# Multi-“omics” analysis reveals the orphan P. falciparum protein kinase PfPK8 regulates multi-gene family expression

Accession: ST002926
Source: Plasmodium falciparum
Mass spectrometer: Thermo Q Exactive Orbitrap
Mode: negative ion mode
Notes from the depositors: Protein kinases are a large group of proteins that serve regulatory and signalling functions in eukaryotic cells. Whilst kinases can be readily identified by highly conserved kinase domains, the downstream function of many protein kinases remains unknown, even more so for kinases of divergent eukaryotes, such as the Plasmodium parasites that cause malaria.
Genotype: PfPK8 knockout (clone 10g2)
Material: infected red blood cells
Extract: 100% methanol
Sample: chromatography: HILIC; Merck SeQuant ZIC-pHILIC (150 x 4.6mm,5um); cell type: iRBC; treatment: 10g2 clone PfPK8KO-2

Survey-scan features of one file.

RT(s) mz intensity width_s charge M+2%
1576 356.904 1.2e6 14 - -
1576 440.885 7.7e5 15 - -
1576 348.888 6.7e5 16 - -
1576 295.405 6.3e5 13 - -
1576 296.920 5.4e5 12 - -
1576 462.870 5.0e5 10 - -
1600 204.913 5.7e5 8 1 6
1610 220.887 7.1e5 31 1 -
1616 236.861 8.8e6 15 1 20
1616 336.818 2.2e6 15 1 30
1616 260.906 1.0e6 18 1 14
1616 436.774 1.0e6 17 1 39
1616 298.862 9.6e5 16 1 24
1616 100.965 7.5e5 14 - -
1616 398.818 5.1e5 16 1 32
1617 154.915 4.1e6 17 1 15
1617 198.905 3.6e6 17 1 15
1617 292.828 1.3e6 15 - -
1617 374.773 1.1e6 15 1 36
1617 216.916 1.0e6 18 1 17
1618 116.960 2.0e7 21 1 7
1618 160.949 1.2e7 21 1 7
1673 293.176 2.7e6 12 1 2
1676 171.139 5.9e5 20 1 -
1680 94.980 1.2e6 19 - -
1682 166.054 1.1e6 24 1 6
1682 109.004 5.2e5 9 - -
1691 114.936 1.2e6 7 - -
1695 109.004 1.2e6 56 - -
1696 277.145 6.7e5 30 - -
1698 213.161 3.6e6 36 1 -
1698 227.225 1.1e6 10 1 -
1698 255.261 9.1e5 9 1 -
1698 112.994 6.1e5 7 - -
1699 225.161 9.0e6 45 1 -
1699 283.264 7.2e6 32 - -
1699 514.328 7.0e6 46 1 5
1699 143.083 7.7e5 48 - -
1700 367.224 7.0e5 39 - -
1701 339.200 5.1e5 30 - -
